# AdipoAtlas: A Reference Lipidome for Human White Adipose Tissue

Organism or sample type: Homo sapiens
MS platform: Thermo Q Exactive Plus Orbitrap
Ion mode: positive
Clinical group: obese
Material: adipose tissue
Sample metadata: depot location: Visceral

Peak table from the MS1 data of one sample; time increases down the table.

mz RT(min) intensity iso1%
159.016 11.90 2.0e5 -
276.196 11.91 2.1e5 -
152.101 11.97 2.8e5 -
190.109 11.98 1.4e6 -
177.055 11.99 9.3e5 -
214.086 11.99 7.0e5 -
223.097 11.99 5.7e5 -
158.154 12.00 1.3e6 -
276.196 12.05 2.3e5 -
190.109 12.13 1.8e6 -
178.109 12.13 1.6e6 -
170.027 12.13 2.5e5 -
214.095 12.19 4.6e5 -
152.101 12.19 4.0e5 -
276.196 12.19 2.2e5 -
223.064 12.21 2.0e5 -
175.098 12.22 6.3e5 -
193.145 12.22 2.4e5 -
173.082 12.22 2.0e5 -
276.196 12.24 2.2e5 -
152.101 12.28 2.4e5 -
193.145 12.28 2.2e5 -
187.098 12.31 2.0e5 -
214.085 12.32 4.6e5 -
276.196 12.32 2.6e5 -
214.095 12.33 4.9e5 -
221.151 12.35 4.5e5 -
245.151 12.35 4.1e5 -
162.103 12.35 3.7e5 -
152.101 12.35 3.3e5 -
214.085 12.40 4.5e5 -
276.196 12.44 2.6e5 -
158.154 12.46 1.5e6 -
187.098 12.48 2.2e5 -
276.196 12.52 2.1e5 -
193.145 12.55 2.7e5 -
214.095 12.56 3.7e5 -
166.134 12.58 2.3e5 -
162.078 12.60 2.5e5 -
187.098 12.65 2.0e5 -
191.129 12.66 4.4e5 -
164.118 12.66 3.7e5 -
155.974 12.66 2.8e5 -
214.095 12.70 3.7e5 -
276.196 12.73 2.0e5 -
181.109 12.75 6.7e5 -
152.082 12.75 5.5e5 -
177.077 12.75 2.5e5 -
193.145 12.75 2.3e5 -
190.109 12.76 1.9e6 -
177.114 12.76 1.2e6 -
161.082 12.76 1.1e6 9
165.077 12.76 9.6e5 8
179.093 12.76 8.8e5 12
175.098 12.76 8.2e5 12
188.093 12.76 7.6e5 10
154.098 12.76 7.0e5 -
164.093 12.76 6.2e5 -
189.114 12.76 4.7e5 10
166.098 12.76 3.6e5 -
153.077 12.76 3.5e5 -
200.093 12.76 3.3e5 -
154.117 12.76 3.2e5 -
168.077 12.76 2.2e5 -
247.131 12.76 2.2e5 -
204.088 12.76 2.2e5 -
246.146 12.76 2.1e5 -
218.104 12.76 2.1e5 -
233.115 12.76 2.0e5 -
297.157 12.76 1.9e5 -
164.082 12.77 2.2e5 -
202.109 12.77 8.5e5 -
276.196 12.81 2.5e5 -
169.109 12.83 6.3e5 -
150.103 12.83 3.9e5 -
205.120 12.83 3.8e5 -
156.113 12.84 3.6e5 -
193.145 12.84 2.7e5 -
195.124 12.84 2.3e5 -
181.145 12.85 5.1e5 -
182.140 12.86 2.2e5 -
183.124 12.87 4.0e5 -
192.125 12.88 2.0e6 -
204.125 12.88 1.2e6 -
219.135 12.88 8.5e5 -
215.104 12.88 4.0e5 -
152.101 12.88 3.9e5 -
244.131 12.88 3.0e5 -
270.146 12.88 2.9e5 -
230.140 12.88 2.3e5 -
187.098 12.93 2.5e5 -
276.196 12.94 2.3e5 -
167.129 12.99 1.7e6 11
194.140 12.99 1.2e6 -
155.129 12.99 8.9e5 -
152.118 12.99 8.9e5 -
169.145 12.99 7.0e5 -
208.156 12.99 5.3e5 -
154.134 12.99 4.1e5 -
196.156 12.99 4.1e5 -
193.145 12.99 2.7e5 -
210.135 12.99 2.5e5 -
222.172 12.99 2.3e5 -
193.128 12.99 2.1e5 -
210.172 12.99 1.9e5 -
175.098 13.00 7.3e5 -
158.093 13.00 4.9e5 -
160.087 13.01 2.1e5 -
214.085 13.04 4.8e5 -
170.027 13.06 2.9e5 -
223.097 13.08 5.5e5 -
167.093 13.09 9.1e5 -
206.104 13.09 5.1e5 -
192.088 13.09 2.6e5 -
195.088 13.09 2.0e5 -
193.145 13.11 2.1e5 -
175.098 13.12 8.0e5 -
216.125 13.12 4.9e5 -
220.120 13.12 3.5e5 -
191.112 13.12 1.9e5 -
171.169 13.17 3.5e5 -
223.097 13.18 4.6e5 -
214.095 13.19 5.2e5 -
174.078 13.20 2.2e5 -
214.096 13.21 3.3e5 -
214.109 13.21 2.4e5 -
207.124 13.21 2.2e5 -
187.098 13.21 2.0e5 -
276.196 13.24 2.6e5 -
156.077 13.28 4.7e5 -
276.196 13.28 2.3e5 -
220.156 13.29 3.8e5 -
203.104 13.30 4.0e5 -
274.178 13.30 2.0e5 -
276.196 13.32 2.1e5 -
170.027 13.33 3.2e5 -
241.120 13.33 2.4e5 -
227.104 13.36 2.6e5 -
193.145 13.37 2.5e5 -
165.132 13.38 2.5e5 -
177.055 13.39 1.0e6 -
162.113 13.42 1.6e6 -
210.059 13.42 1.1e6 -
276.196 13.42 2.6e5 -
176.093 13.46 1.6e6 -
217.120 13.46 9.8e5 -
231.136 13.46 8.6e5 -
229.120 13.46 6.8e5 11
218.140 13.46 5.2e5 -
183.088 13.46 4.7e5 -
256.131 13.46 4.1e5 -
166.117 13.46 3.3e5 -
222.135 13.46 3.0e5 -
195.124 13.46 2.7e5 -
187.098 13.46 2.7e5 -
242.115 13.46 2.5e5 -
214.085 13.47 4.5e5 -
193.145 13.48 2.3e5 -
182.093 13.50 2.0e5 -
214.095 13.51 5.1e5 -
178.109 13.52 2.2e6 -
180.125 13.52 1.2e6 -
206.140 13.52 9.7e5 -
233.151 13.52 6.6e5 -
208.120 13.52 4.5e5 -
258.146 13.52 3.7e5 -
193.109 13.52 3.6e5 -
194.104 13.52 3.3e5 -
168.113 13.52 3.2e5 -
155.093 13.52 3.2e5 -
235.167 13.52 3.1e5 -
247.167 13.52 2.9e5 -
272.162 13.52 2.9e5 -
260.162 13.52 2.4e5 -
233.115 13.52 2.1e5 -
257.151 13.52 2.0e5 -
276.196 13.53 2.5e5 -
214.109 13.55 2.4e5 -
191.093 13.55 2.1e5 -
175.098 13.60 7.7e5 -
173.083 13.60 2.5e5 -
160.087 13.60 2.4e5 -
214.084 13.62 5.7e5 -
276.196 13.68 2.1e5 -
214.095 13.71 4.0e5 -
175.098 13.75 8.8e5 -
243.136 13.75 4.7e5 -
152.101 13.75 3.9e5 -
187.098 13.75 3.2e5 -
203.129 13.75 2.0e5 -
276.196 13.77 2.7e5 -
197.104 13.79 2.9e5 -
214.109 13.82 2.5e5 -
192.125 13.87 1.8e6 -
179.129 13.87 1.1e6 8
193.145 13.87 3.5e5 -
184.108 13.87 2.9e5 -
152.101 13.87 2.5e5 -
201.114 13.87 2.1e5 -
214.084 13.88 5.5e5 -
